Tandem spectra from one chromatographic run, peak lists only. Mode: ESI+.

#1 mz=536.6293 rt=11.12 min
129.993:100 197.963:71 226.954:55 265.970:56 286.348:57 308.912:68 331.225:56 352.782:56 476.471:54 534.342:79

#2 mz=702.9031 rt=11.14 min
53.901:7 158.958:15 226.952:100 227.950:7 294.941:16 362.926:26 430.908:11 494.556:10 536.558:7 566.863:7

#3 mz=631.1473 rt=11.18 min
131.943:9 135.000:8 158.963:54 225.122:9 226.954:100 241.136:9 294.941:16 311.304:10 362.931:11 430.912:10

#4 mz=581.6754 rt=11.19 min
158.968:43 254.283:88 255.278:37 282.316:100 283.315:37 330.882:41 376.905:37 398.876:47 492.539:61 492.595:33

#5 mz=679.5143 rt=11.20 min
58.001:46 216.917:44 226.953:100 263.134:69 270.982:56 285.075:57 447.890:44 499.924:45 538.602:44 677.454:60

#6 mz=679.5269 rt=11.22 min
223.103:82 226.960:100 255.167:81 268.953:76 315.014:77 353.330:81 430.905:76 482.800:89 676.723:87 677.470:86

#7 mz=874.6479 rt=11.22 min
226.952:65 265.959:26 341.160:23 362.935:50 494.567:29 495.563:36 537.930:33 806.604:100 807.621:53 809.604:25

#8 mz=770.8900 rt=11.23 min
158.964:21 184.086:17 185.077:14 200.953:16 226.953:100 227.964:17 259.950:16 362.928:52 363.936:19 430.915:46

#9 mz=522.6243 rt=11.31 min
226.948:19 271.323:26 274.897:21 298.033:20 307.118:21 334.845:19 385.181:26 453.518:20 475.750:20 520.576:100

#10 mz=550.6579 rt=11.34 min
276.938:59 278.919:57 286.909:61 309.992:54 369.209:52 451.235:48 521.241:71 548.259:46 548.305:53 548.352:100

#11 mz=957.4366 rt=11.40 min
85.013:9 158.962:15 226.951:100 227.950:10 294.936:39 299.334:10 685.403:12 685.433:15 686.447:20 687.427:12

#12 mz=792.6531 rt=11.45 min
130.160:88 134.095:19 136.113:19 184.071:41 226.955:100 226.999:23 265.963:21 580.295:25 622.794:22 658.933:25

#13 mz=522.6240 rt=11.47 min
99.102:11 132.987:11 162.940:11 300.876:13 324.049:10 388.142:11 493.308:12 519.550:22 520.290:11 520.585:100

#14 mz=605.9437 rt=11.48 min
123.113:45 132.993:43 158.964:63 174.138:47 265.965:100 270.999:43 331.232:45 507.880:46 515.305:42 603.525:53

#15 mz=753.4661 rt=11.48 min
94.062:28 205.044:28 226.950:100 444.890:36 469.911:28 685.450:29 685.531:28 710.377:36 711.393:38 712.391:35

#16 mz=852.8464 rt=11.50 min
226.953:100 265.962:48 265.991:45 310.906:53 379.904:50 395.756:46 492.701:45 494.551:49 646.355:50 692.816:50

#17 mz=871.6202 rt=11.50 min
213.138:44 226.953:100 255.154:45 494.571:77 593.272:70 624.883:43 646.315:42 670.767:51 773.301:43 869.837:44

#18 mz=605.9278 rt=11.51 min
129.986:49 132.990:33 158.964:100 226.959:65 284.296:32 338.189:41 420.845:31 462.991:34 600.129:33 603.406:35

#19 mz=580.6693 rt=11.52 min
158.958:30 226.951:37 242.930:29 243.954:33 254.281:54 282.314:100 283.319:56 312.880:31 402.844:33 492.558:91

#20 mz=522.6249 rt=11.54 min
110.101:26 256.124:23 268.294:35 271.310:47 283.247:22 320.750:24 324.865:23 459.214:29 519.840:24 520.578:100

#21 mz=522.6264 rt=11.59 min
158.960:16 158.978:21 163.934:14 214.272:15 270.319:22 298.917:15 323.873:14 480.219:14 520.071:16 520.583:100

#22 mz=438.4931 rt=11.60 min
129.983:70 165.043:79 211.086:100 214.217:74 219.961:83 271.287:85 286.183:89 308.004:72 321.206:72 393.222:85

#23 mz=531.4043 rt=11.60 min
121.101:59 158.965:100 226.950:94 329.245:55 342.269:60 419.241:60 443.389:68 482.387:56 528.425:70 529.396:62

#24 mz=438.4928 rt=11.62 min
115.065:46 149.021:57 186.174:47 186.220:100 200.200:74 242.258:60 301.887:58 335.180:86 371.167:72 419.208:52

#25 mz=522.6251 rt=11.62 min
187.190:12 230.936:13 270.307:13 270.341:10 270.973:10 295.151:13 322.861:9 386.189:15 502.379:15 520.582:100

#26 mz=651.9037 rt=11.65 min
174.942:41 226.952:100 235.164:43 242.923:95 243.940:49 310.007:40 371.254:91 556.838:43 649.419:48 649.462:43

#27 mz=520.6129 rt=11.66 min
268.300:91 270.312:99 316.203:82 322.875:80 502.812:82 513.817:83 517.360:92 518.376:100 518.487:76 518.588:80

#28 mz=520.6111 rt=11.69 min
137.131:75 185.074:78 230.931:71 270.316:72 455.134:69 484.529:71 518.237:66 518.349:100 518.503:85 518.561:97

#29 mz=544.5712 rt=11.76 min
122.981:68 135.001:100 216.929:72 226.963:75 243.944:88 254.061:71 254.140:81 277.919:63 469.825:81 544.575:65

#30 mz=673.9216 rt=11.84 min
129.992:21 158.966:22 221.981:24 226.954:100 226.979:23 265.961:49 266.983:22 270.974:21 307.232:21 415.264:24

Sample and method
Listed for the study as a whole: Acropora yongei, Pocillopora damicornis, Bryopsis, Halimeda
Mass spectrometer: maXis
This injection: method: maXis instrument
Data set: coral-algae laboratory interaction experiments
